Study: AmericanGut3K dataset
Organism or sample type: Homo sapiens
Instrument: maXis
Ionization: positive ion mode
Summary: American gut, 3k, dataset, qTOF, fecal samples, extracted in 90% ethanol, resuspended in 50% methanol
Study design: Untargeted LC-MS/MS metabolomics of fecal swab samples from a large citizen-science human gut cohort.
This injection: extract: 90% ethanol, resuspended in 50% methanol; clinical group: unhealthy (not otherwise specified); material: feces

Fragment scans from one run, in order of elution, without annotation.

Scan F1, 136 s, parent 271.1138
5-20%: [185.058]
20-50%: [184.054, 201.075, 209.049, 211.058, 242.117, 250.901, 254.087]
>50%: [253.085, 271.112]

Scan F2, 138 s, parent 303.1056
5-20%: [89.061, 129.851, 136.070, 137.063, 167.132, 189.165, 248.016, 270.128, 279.996]
>50%: [303.106]

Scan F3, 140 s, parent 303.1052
5-20%: [162.943, 203.000, 239.025, 245.896, 275.899, 291.972]
20-50%: [135.056, 168.048, 231.084]
>50%: [303.106]

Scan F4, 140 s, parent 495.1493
<5%: [222.965, 237.058, 309.139, 323.188, 370.151, 438.538, 488.500]
5-20%: [375.221, 376.201]
>50%: [495.149]

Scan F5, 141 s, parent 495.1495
<5%: [140.914, 289.114, 301.037, 338.178, 416.285, 435.285, 493.286]
5-20%: [375.195, 415.192]
>50%: [495.150]

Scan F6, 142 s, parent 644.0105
<5%: [239.158, 538.800, 544.343]
5-20%: [161.086, 258.987, 602.023, 603.023, 641.506]
20-50%: [641.009]
>50%: [644.013]

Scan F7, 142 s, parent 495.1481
<5%: [201.017, 219.889, 238.986, 317.049, 361.006, 397.843, 493.019, 493.178]
5-20%: [375.200]
>50%: [495.149]

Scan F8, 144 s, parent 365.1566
5-20%: [305.158]
20-50%: [365.159]
>50%: [363.164]

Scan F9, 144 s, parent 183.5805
5-20%: [97.971, 98.976, 134.042, 145.016, 179.025]
20-50%: [126.045, 141.960, 163.028]
>50%: [139.052, 161.065]

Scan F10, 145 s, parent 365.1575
5-20%: [305.157, 365.161]
>50%: [363.163]

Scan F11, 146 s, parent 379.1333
5-20%: [145.017, 221.072, 233.081, 277.103, 319.140]
>50%: [377.141, 379.134]

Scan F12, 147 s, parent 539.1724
5-20%: [145.017, 175.157, 325.110, 419.224, 420.234, 432.926, 495.259, 498.449, 537.155]
>50%: [539.171]

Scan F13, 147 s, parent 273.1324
<5%: [85.102, 192.071]
5-20%: [99.045, 131.001, 148.123, 198.895, 214.983, 229.213]
>50%: [273.132]

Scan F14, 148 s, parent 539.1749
<5%: [171.093, 414.012, 415.092, 439.163, 439.254, 459.218, 536.156]
5-20%: [419.226, 437.231]
>50%: [539.174]

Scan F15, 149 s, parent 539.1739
<5%: [93.076, 142.936, 341.177, 375.206, 455.703, 503.734, 537.224]
5-20%: [419.224, 437.232]
>50%: [539.174]

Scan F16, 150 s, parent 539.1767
<5%: [188.925, 195.052, 255.057, 257.073, 288.151, 507.503, 523.246]
5-20%: [430.746]
20-50%: [419.225]
>50%: [539.176]

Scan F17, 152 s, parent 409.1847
>50%: [407.190, 409.184]

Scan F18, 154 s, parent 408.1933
<5%: [351.188]
5-20%: [350.187]
>50%: [349.184, 408.192]

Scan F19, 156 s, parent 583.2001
5-20%: [265.944, 344.984, 463.247, 464.253, 481.260, 482.258, 486.853, 558.017, 568.287]
>50%: [583.202]

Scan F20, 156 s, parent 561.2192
5-20%: [273.000, 380.463, 383.896, 404.166, 423.684, 437.909, 482.261, 559.272]
20-50%: [293.014]
>50%: [481.265]

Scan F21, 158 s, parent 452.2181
<5%: [85.898, 119.051, 189.040, 210.992, 354.097, 371.873, 415.082]
5-20%: [319.142, 349.181]
>50%: [452.217]

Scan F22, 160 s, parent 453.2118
5-20%: [393.211, 453.214]
>50%: [451.216]

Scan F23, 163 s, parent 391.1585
5-20%: [118.969, 133.088, 149.024, 195.023, 261.132, 319.139, 345.147, 389.150, 389.251]
>50%: [391.162]

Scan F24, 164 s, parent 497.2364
>50%: [495.243, 497.236]

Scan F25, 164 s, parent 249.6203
5-20%: [181.042, 228.106]
20-50%: [145.018, 161.066, 163.029, 183.078, 189.045, 205.093]
>50%: [227.107, 233.071]

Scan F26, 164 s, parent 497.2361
>50%: [495.243, 497.237]

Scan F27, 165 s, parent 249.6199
5-20%: [139.053, 145.017, 163.029, 183.080]
20-50%: [161.066, 189.044, 205.094, 207.054, 233.072]
>50%: [227.107]

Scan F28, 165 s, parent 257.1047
5-20%: [160.047, 179.000, 205.072]
20-50%: [147.039, 148.040, 204.074, 205.018, 235.091, 249.045]
>50%: [257.105]

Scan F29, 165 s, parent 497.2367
5-20%: [437.237]
20-50%: [497.239]
>50%: [495.242]

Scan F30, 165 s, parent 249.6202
5-20%: [174.074, 225.063]
20-50%: [163.030, 183.079, 189.046, 207.054, 233.071]
>50%: [161.066, 205.092, 227.105]

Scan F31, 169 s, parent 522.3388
<5%: [265.165, 505.312, 522.338]
5-20%: [221.139]
20-50%: [133.087, 177.113, 504.309]
>50%: [89.060, 503.306, 520.333]

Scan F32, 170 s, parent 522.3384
<5%: [522.338]
5-20%: [221.139, 505.312]
20-50%: [89.061, 133.087, 177.113, 504.310]
>50%: [503.306, 520.333]

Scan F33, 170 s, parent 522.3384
5-20%: [221.139, 505.311, 522.340]
20-50%: [89.060, 133.087, 177.113, 504.310]
>50%: [503.307, 520.333]

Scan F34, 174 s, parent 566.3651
5-20%: [177.113, 548.336, 566.365]
20-50%: [89.060, 133.087]
>50%: [547.332, 564.359]

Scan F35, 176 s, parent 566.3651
<5%: [221.138, 549.336]
5-20%: [177.113, 548.336, 566.365]
20-50%: [89.060, 133.087]
>50%: [547.332, 564.359]

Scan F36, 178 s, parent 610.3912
<5%: [87.044]
5-20%: [177.113, 592.363, 610.386]
20-50%: [89.060, 133.087, 591.359]
>50%: [608.386]

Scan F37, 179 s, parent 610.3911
5-20%: [177.113, 592.361, 610.391]
20-50%: [89.060, 133.087, 591.360]
>50%: [608.385]

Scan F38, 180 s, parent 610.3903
5-20%: [177.113, 592.361, 610.390]
20-50%: [89.060, 133.087, 591.358]
>50%: [608.385]

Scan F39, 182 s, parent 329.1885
5-20%: [122.066, 134.091, 188.101, 210.115, 243.123]
20-50%: [144.079, 177.115]
>50%: [89.060, 133.086, 166.091]

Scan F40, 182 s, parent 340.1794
<5%: [89.059, 111.043, 129.035, 133.088, 144.077, 174.080, 188.103, 337.670, 338.171]
>50%: [340.180]

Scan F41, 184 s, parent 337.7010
20-50%: [144.078, 166.091, 188.105, 207.056, 251.081, 277.096, 315.157, 329.189]
>50%: [89.060, 133.087]

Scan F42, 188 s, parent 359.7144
5-20%: [232.132, 277.093]
20-50%: [133.087, 144.077, 166.091, 177.114, 188.104, 210.116, 351.203]
>50%: [89.061]

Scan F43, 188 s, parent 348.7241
5-20%: [80.056, 102.068, 124.080, 155.100, 166.090, 199.125, 340.211]
20-50%: [177.112]
>50%: [89.060, 133.087]

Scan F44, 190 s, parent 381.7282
5-20%: [232.133, 373.714]
20-50%: [144.078, 166.091, 177.115, 188.104, 210.120, 373.216]
>50%: [89.060, 133.087]

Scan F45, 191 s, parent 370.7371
5-20%: [87.046, 144.078, 155.100, 166.092, 243.154]
20-50%: [221.139, 362.222]
>50%: [89.060, 133.087, 177.114]

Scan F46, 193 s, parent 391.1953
5-20%: [144.078, 146.093, 195.096, 210.118, 221.142, 384.235]
20-50%: [89.061, 133.088, 177.113]
>50%: [391.196]

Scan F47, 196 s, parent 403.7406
5-20%: [80.056, 146.095, 155.101, 199.124, 221.141, 395.230]
20-50%: [177.113, 188.104]
>50%: [89.061, 133.087]

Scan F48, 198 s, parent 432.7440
20-50%: [87.046, 131.073, 166.092, 173.082, 239.118, 411.223, 424.229]
>50%: [89.059, 133.089, 217.106]

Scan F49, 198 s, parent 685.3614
<5%: [149.021, 382.198, 425.226, 462.116, 475.518, 589.017, 625.352, 682.389, 683.359]
>50%: [685.363]

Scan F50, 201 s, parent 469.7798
5-20%: [450.271, 461.772]
20-50%: [166.091, 177.113, 188.103, 210.118, 232.132]
>50%: [89.060, 133.087, 461.268]

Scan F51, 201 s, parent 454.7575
5-20%: [173.083, 210.114, 284.143]
20-50%: [89.061, 103.039, 144.079, 177.112, 195.096, 261.125]
>50%: [133.088]

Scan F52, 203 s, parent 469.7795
20-50%: [144.078, 188.105, 232.129]
>50%: [89.060, 133.087, 166.093, 177.113, 221.140, 461.264, 461.770]

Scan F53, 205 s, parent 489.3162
20-50%: [166.090, 188.106, 199.126, 221.138, 480.801]
>50%: [89.061, 133.086, 177.114, 483.281, 487.266]

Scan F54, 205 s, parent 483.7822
5-20%: [102.069, 210.117, 265.167]
20-50%: [144.078, 166.091, 188.104, 221.141]
>50%: [89.060, 133.087, 177.113]

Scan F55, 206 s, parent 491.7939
5-20%: [144.076]
20-50%: [166.091, 177.113, 188.106, 221.141, 254.140, 483.780]
>50%: [89.061, 133.087, 483.280]

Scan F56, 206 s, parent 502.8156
5-20%: [144.079, 155.100, 188.104, 243.155]
20-50%: [199.127, 221.141]
>50%: [89.061, 133.087, 177.114, 501.265]

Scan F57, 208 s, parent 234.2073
<5%: [95.085, 132.960, 178.079, 216.201, 225.118, 229.061]
5-20%: [155.102, 186.160]
20-50%: [186.188]
>50%: [234.208]

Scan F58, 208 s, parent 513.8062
20-50%: [177.114, 188.104, 210.118, 221.138, 232.134, 505.803, 513.806]
>50%: [89.060, 133.087, 505.292]

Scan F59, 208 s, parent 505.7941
5-20%: [155.101, 175.092, 353.219]
20-50%: [144.079, 166.089, 188.106, 221.143]
>50%: [89.061, 133.087, 177.114]

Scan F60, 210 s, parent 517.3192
5-20%: [102.068, 124.080, 243.153, 265.165]
20-50%: [155.101, 199.126, 221.139]
>50%: [89.061, 133.087, 177.113]
